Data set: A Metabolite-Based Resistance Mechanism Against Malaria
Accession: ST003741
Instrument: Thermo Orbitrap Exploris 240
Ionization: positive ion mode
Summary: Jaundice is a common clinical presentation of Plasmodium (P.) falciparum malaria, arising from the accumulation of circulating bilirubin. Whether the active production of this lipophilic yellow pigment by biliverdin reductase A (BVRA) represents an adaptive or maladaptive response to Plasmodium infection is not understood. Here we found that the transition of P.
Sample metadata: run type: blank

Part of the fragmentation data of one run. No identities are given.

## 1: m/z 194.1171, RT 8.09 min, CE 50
135.0439 999
194.1171 652
58.0650 323
107.0489 286
176.0724 54

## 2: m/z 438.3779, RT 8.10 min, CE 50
136.3257 999
107.7018 924
70.0676 907

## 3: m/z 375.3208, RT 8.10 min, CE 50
66.0287 999
103.9216 860
96.8018 841
70.3585 831
207.5571 807
95.3543 806
205.9934 804
74.2700 738
73.7330 705

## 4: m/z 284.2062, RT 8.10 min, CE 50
64.4960 999
107.3260 719
109.4205 681

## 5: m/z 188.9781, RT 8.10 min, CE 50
139.5694 999
116.0954 952
69.5321 914
120.7312 911
138.1419 859

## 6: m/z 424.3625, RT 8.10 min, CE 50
177.4052 999
86.2228 967
175.0053 921
99.4619 915
273.5721 898
95.7758 890
95.2245 885
52.6562 831

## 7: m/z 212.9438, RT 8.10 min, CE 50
149.4288 999
94.6437 919
94.6538 846
138.0877 835
120.5867 829
104.1371 819

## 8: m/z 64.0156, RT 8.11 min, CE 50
64.0161 999
46.3400 947
57.3456 930
54.0134 887

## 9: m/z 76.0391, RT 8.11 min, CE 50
76.0394 999
58.0652 892

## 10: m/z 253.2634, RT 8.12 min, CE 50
253.2645 999
69.9460 271
98.0334 239
79.0571 234
209.8634 230

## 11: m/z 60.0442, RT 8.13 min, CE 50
60.0443 999
43.0178 353
42.0338 31

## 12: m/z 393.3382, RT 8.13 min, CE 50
322.2523 999
158.9746 189
67.8889 180
367.9387 177
297.3312 155

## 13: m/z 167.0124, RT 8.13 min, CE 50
84.9594 999
80.9027 398
51.0282 347

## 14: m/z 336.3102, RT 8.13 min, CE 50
327.0162 999
178.9913 980
60.3660 923
83.7251 921
61.3437 910
79.4528 854

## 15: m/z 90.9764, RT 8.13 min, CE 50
47.0245 999
83.8945 810

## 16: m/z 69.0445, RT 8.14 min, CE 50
69.0446 999
60.9346 93
40.4853 87

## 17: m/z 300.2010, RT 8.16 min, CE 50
72.0400 999
219.3828 928
79.2896 789

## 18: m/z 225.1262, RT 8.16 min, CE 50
58.0652 999
225.1295 548
168.0686 545
194.2374 409

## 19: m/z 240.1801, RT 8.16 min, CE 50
163.0379 999
94.3414 974

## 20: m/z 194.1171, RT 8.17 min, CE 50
135.0439 999
194.1171 609
58.0650 330
107.0491 283

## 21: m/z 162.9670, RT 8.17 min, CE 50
136.7944 999
161.3600 968
47.6935 841
77.0366 833
138.6714 801
75.4906 764
49.6820 697

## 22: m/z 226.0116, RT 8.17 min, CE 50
94.6460 999
51.2973 839
51.8488 769

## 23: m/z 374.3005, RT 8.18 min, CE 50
58.9001 999
57.2692 903
72.9452 898
121.8910 865
53.1591 823

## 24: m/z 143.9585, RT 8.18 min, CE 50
72.0808 999
41.3123 262
52.5293 243
57.4924 227
74.9331 216

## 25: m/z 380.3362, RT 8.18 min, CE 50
199.3069 999
78.5544 962
70.3224 882
156.7422 880
77.0073 864
312.6577 800

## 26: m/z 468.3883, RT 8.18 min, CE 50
404.9984 999
184.6896 934
66.1777 915
443.5841 908
54.4070 842
250.9087 817
63.2908 813

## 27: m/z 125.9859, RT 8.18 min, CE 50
98.4864 999
89.3173 895
40.2406 893

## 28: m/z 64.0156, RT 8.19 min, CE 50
50.4168 999
61.4992 902

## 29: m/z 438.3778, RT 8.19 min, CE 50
51.6014 999
52.6542 965
71.4508 860
77.1518 811

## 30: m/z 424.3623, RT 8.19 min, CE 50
145.5388 999
89.0597 955
74.2132 818
107.3534 802
167.7730 802
261.5612 797
250.1633 773
91.6818 722
92.9205 672

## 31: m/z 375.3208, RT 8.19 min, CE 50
328.8794 999
122.0625 983
55.9133 977
253.9994 977
284.2180 960
74.9691 924
134.9600 917
75.0437 916
237.8921 908
251.1407 901
69.8776 869
114.9135 868
181.8503 860
94.1165 854
86.8659 849
96.0303 828
226.9062 827
105.9404 825

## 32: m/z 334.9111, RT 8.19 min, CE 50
79.3293 999
55.0097 982
132.3167 960
113.5237 853
176.2597 830
79.3500 811

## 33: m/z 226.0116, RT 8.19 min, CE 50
179.9596 999
132.9709 868
63.9627 751

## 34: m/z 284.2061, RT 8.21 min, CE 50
56.2705 999
105.7851 997
64.3902 958
276.3192 950

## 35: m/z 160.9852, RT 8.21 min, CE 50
56.9437 999
64.6124 912
54.6973 880
141.2113 803
59.6180 778
76.6402 718

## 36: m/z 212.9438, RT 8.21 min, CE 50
79.5782 999
173.6435 957

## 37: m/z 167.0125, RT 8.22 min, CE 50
84.9598 999
47.0799 475
60.4797 428

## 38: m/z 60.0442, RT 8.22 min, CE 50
60.0443 999
43.0178 360
42.0338 30

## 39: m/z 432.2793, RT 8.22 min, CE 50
294.5889 999
201.4962 884
184.2415 817

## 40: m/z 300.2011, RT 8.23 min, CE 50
262.9360 999
184.0375 880
94.9166 857
113.1096 796
171.9557 779
168.1050 738
110.0509 716

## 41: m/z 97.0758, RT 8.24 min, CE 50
97.0757 999
60.2188 73

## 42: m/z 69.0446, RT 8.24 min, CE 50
69.0446 999
59.1677 89
52.6254 81
58.2630 80

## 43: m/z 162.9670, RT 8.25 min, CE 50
130.1866 999
101.5201 840
92.5529 829

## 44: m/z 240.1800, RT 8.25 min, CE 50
59.5789 999
128.0295 989
232.7907 929
78.9494 917

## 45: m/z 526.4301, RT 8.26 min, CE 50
89.0597 999
210.2276 749
168.9269 737
378.1512 698

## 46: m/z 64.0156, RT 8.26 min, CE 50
42.8908 999
42.9488 849
57.3096 796
41.5810 708

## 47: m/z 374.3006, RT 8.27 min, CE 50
120.9963 999
127.8919 933
73.0246 819
56.8618 714

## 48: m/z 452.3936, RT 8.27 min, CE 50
89.0596 999
75.7992 836
79.7178 820
184.7447 811
205.7677 782

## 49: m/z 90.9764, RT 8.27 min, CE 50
88.8471 999
44.0601 989
57.4805 967

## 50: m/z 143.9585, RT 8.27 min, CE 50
72.0806 999
41.9490 220
42.9564 218
48.8998 207

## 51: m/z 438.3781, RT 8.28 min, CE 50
211.9232 999
175.7332 870
122.7474 855
211.6438 847
308.9034 832
240.8442 795
78.4181 778

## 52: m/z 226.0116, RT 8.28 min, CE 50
214.5302 999
72.5587 928
96.6069 923
94.1890 922
50.6432 899

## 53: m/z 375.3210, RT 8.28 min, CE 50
81.3245 999
53.5577 797

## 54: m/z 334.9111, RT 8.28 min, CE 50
192.7955 999
239.2852 946
104.8574 873
58.9954 812

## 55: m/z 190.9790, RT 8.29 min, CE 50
60.4839 999
64.1469 880
78.2369 841
137.0615 824
62.5545 766

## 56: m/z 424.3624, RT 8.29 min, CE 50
58.7361 999
143.8062 981
138.9776 936
307.4041 885
239.7342 847
326.2377 823
69.8512 805

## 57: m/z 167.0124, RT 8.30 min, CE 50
84.9595 999
61.4613 550
64.8676 510
131.6197 510
54.3050 504
129.4170 501
112.5843 496
43.4684 465
53.2108 465

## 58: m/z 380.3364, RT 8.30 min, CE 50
159.1968 999
168.2333 895
178.0520 858
83.1560 826
245.5823 787
133.9776 778
102.2411 771

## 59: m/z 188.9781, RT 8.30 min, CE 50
140.4667 999
67.9801 933

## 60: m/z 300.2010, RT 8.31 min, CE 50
89.0595 999
281.1179 976
104.7572 879
59.6948 772

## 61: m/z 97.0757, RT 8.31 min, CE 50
97.0760 999
83.4418 67

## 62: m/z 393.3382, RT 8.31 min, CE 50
322.2532 999
250.1601 262
251.1671 234
314.3284 148

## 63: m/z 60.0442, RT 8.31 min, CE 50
60.0443 999
43.0178 366
42.0338 25

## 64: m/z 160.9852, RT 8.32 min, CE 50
86.7884 999
50.7057 879
142.8345 861
153.7952 852
49.9658 832

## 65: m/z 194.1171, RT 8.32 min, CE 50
135.0438 999
194.1173 691
58.0649 326
107.0485 260
176.0704 70

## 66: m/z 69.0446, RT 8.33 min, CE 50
69.0446 999
60.7413 75
66.7276 72

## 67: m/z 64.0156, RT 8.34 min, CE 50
45.9157 999
42.0044 893
55.0687 856
57.7280 848
54.3301 796

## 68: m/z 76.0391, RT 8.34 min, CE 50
76.0395 999
44.3751 469

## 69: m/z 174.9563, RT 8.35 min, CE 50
133.9301 999
44.9433 956
49.7712 936
64.7867 868
155.8249 803

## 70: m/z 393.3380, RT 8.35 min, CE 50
323.2551 999
328.2912 485
86.2130 461
60.2649 436
74.7613 411
195.6453 405

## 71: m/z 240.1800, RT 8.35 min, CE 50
109.8019 999
117.8110 900
108.8308 891
102.1704 879
90.5645 870

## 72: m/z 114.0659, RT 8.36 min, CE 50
114.0662 999
44.0494 901
72.0808 473
86.0600 141
68.0630 138

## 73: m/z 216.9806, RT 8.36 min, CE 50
163.2149 999
88.5615 955
161.6735 909
114.9230 865
88.4886 834
93.5332 823
161.7066 816
141.9979 815

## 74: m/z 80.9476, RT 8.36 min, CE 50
80.9477 999
74.1536 477
